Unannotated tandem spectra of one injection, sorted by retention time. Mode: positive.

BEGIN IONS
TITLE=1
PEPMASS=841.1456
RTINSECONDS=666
541.128 3
781.189 100
782.188 72
783.186 68
784.190 31
785.196 12
END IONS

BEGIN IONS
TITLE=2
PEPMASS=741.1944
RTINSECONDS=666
149.046 12
167.055 56
225.042 28
239.094 49
240.098 7
281.050 21
285.008 11
299.060 100
300.060 30
301.058 11
344.973 19
355.070 15
359.026 54
360.026 21
361.025 14
415.033 20
416.034 10
417.031 8
END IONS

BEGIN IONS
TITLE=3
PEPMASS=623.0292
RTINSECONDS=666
229.954 7
274.936 7
289.939 8
331.944 5
333.946 5
353.963 13
393.971 18
413.979 11
415.971 13
455.987 26
457.980 6
475.996 22
477.992 34
540.006 90
541.002 18
558.018 54
559.022 6
623.035 100
END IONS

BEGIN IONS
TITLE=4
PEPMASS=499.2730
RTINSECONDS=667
109.101 7
123.117 7
176.065 6
195.111 10
322.089 10
342.009 6
342.144 8
381.284 6
385.236 8
439.145 9
441.200 7
499.273 100
END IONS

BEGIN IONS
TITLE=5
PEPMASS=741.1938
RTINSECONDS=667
149.045 9
167.055 34
168.055 5
225.042 20
239.093 35
240.096 9
281.051 11
285.010 8
299.061 100
300.062 18
301.060 9
344.974 19
355.068 10
359.028 31
360.025 14
361.020 6
415.039 17
416.037 5
END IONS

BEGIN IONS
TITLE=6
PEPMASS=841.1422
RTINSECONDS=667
781.186 100
782.186 67
783.186 63
784.187 31
785.183 9
841.149 7
END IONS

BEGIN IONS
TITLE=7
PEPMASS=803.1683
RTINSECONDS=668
167.053 6
285.037 27
286.032 5
299.062 11
359.054 67
360.056 26
361.055 15
433.073 6
467.101 91
468.098 24
469.103 31
470.101 5
541.118 100
542.125 56
543.116 24
544.118 10
615.117 5
616.152 5
END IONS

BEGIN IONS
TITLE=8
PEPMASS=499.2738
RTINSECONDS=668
182.969 3
195.117 6
205.069 4
209.072 3
211.029 4
255.087 3
268.275 3
283.113 3
310.106 3
330.025 3
346.117 3
363.027 3
409.253 5
433.001 3
455.214 3
499.274 100
END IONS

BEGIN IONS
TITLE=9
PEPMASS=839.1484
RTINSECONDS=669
223.063 3
299.067 4
355.064 4
357.075 3
781.093 4
781.186 100
782.188 76
783.191 43
784.182 24
785.187 5
END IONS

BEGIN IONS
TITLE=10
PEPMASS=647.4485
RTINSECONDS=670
155.098 9
173.115 7
176.066 9
181.087 12
195.102 10
391.207 33
453.357 7
467.363 9
475.338 27
489.366 19
490.358 11
505.241 7
509.245 9
574.261 9
587.550 16
602.359 8
606.294 24
647.449 100
END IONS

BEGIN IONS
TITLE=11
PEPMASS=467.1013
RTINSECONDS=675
145.001 4
180.076 5
239.100 4
247.127 4
331.180 4
382.241 5
405.279 4
467.100 100
END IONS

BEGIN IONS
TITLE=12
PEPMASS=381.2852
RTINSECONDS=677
112.077 16
126.090 14
176.062 9
178.086 16
180.101 9
206.114 15
214.992 7
226.161 9
234.109 21
235.116 12
236.133 8
279.169 23
290.024 7
291.170 56
292.173 11
336.225 100
379.269 9
381.288 89
END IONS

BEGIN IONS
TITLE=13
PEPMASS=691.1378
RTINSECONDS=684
167.057 4
205.039 2
209.027 2
223.061 10
224.062 6
225.039 6
227.040 4
299.062 9
300.060 3
355.062 2
356.066 5
357.075 4
358.065 5
359.021 3
375.078 2
405.217 2
688.483 2
691.135 100
END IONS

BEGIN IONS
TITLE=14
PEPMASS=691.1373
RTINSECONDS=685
223.062 10
224.063 4
225.043 4
225.057 4
227.039 3
285.007 4
299.062 7
300.057 6
301.058 9
302.052 2
355.065 4
356.069 3
357.066 7
358.071 2
360.023 2
361.022 3
688.477 2
691.139 100
END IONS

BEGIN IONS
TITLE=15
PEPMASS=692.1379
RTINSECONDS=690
176.064 18
223.066 38
225.049 28
226.060 10
227.034 15
286.060 10
299.065 16
300.069 11
301.064 25
303.055 10
356.072 13
357.063 26
371.100 12
383.097 10
423.131 10
558.114 10
634.219 11
692.134 100
END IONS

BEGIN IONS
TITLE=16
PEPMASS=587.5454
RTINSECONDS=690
132.990 8
173.014 6
183.149 6
185.962 7
252.031 7
584.366 5
587.550 100
END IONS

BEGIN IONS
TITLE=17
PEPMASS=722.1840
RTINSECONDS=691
176.064 12
225.045 8
225.060 9
227.036 10
237.080 14
238.073 11
239.075 21
287.003 8
355.070 8
356.067 8
357.065 9
358.059 12
359.028 7
360.036 10
362.030 18
373.098 10
375.080 13
722.183 100
END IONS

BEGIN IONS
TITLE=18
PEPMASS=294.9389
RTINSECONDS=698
125.070 10
155.976 6
158.965 8
160.034 5
164.988 14
172.151 6
191.097 5
216.003 7
221.168 20
237.104 5
248.144 10
249.160 100
251.029 10
254.282 10
260.050 7
293.129 7
293.169 6
293.197 7
END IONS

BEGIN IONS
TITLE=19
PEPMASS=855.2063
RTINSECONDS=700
223.064 6
225.046 6
285.007 5
299.058 6
301.063 6
355.071 13
356.072 8
357.067 7
358.066 6
359.026 6
371.102 5
372.105 7
373.088 5
375.078 6
429.089 5
430.085 4
431.093 5
855.207 100
END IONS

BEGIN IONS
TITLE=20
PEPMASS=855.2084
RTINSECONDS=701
223.062 5
224.064 3
225.047 3
285.006 4
299.060 9
300.061 5
355.070 16
356.068 11
357.064 10
358.070 4
359.028 6
360.025 4
361.026 6
371.101 4
372.104 4
373.093 3
431.086 5
855.207 100
END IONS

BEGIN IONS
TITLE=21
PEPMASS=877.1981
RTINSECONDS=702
137.002 5
285.031 5
359.057 40
360.058 9
433.073 32
434.079 14
435.074 6
467.100 34
468.099 9
469.099 11
541.120 100
542.124 51
543.120 34
544.115 7
545.119 6
615.138 16
616.138 7
617.131 5
END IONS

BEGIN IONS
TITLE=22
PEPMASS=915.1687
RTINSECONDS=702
285.031 3
425.123 3
449.110 3
504.134 4
541.124 7
855.205 100
856.208 63
857.199 79
858.141 7
858.205 40
859.208 18
860.203 5
915.162 11
END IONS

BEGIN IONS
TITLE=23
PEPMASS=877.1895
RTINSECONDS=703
211.019 6
285.037 3
359.055 30
360.056 7
433.073 31
434.076 11
435.073 5
467.100 33
468.104 12
469.100 9
470.100 5
541.119 100
542.119 46
543.120 29
544.115 7
615.140 9
616.135 9
617.149 3
END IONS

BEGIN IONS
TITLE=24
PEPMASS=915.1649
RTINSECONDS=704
110.070 3
541.112 4
855.207 100
856.202 66
857.111 3
857.207 71
858.208 33
859.213 15
860.194 5
915.165 10
END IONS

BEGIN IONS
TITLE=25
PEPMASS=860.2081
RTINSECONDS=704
856.208 40
857.205 100
858.205 66
860.203 18
END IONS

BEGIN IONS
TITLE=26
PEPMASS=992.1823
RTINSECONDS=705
147.040 5
157.130 7
158.021 7
304.034 5
467.115 6
541.123 6
542.127 12
543.133 11
854.942 5
855.208 100
856.206 64
857.198 49
858.208 54
859.199 11
859.279 6
861.221 10
END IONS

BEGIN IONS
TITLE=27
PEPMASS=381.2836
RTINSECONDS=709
112.074 12
126.090 10
176.065 16
178.088 10
180.102 12
206.113 16
225.158 13
234.111 45
236.129 22
263.177 13
279.174 19
291.168 100
292.172 20
308.237 10
336.229 74
337.231 15
379.268 9
381.287 87
END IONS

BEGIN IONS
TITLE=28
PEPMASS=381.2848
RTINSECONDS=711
112.072 12
157.135 8
178.085 10
180.101 15
206.118 11
225.153 13
234.112 32
235.113 11
236.129 11
250.140 8
263.129 14
263.173 11
279.172 23
291.170 56
292.169 14
336.227 66
337.230 11
381.284 100
END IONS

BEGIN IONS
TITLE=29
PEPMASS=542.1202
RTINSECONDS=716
167.055 8
169.052 5
176.069 4
227.046 4
282.048 3
300.061 5
301.056 12
302.063 7
303.063 3
311.287 3
313.029 3
346.960 4
360.027 3
386.062 3
418.033 4
419.032 3
499.262 3
542.122 100
END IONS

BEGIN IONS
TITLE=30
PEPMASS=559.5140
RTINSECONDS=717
111.007 5
144.087 6
160.035 7
162.053 12
175.033 5
262.055 5
313.043 9
453.276 5
557.428 5
559.519 100
END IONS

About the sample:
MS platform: maXis
Sample: method: C18 reversed phase, ESI positive, maXis Q-TOF; run type: blank
Project: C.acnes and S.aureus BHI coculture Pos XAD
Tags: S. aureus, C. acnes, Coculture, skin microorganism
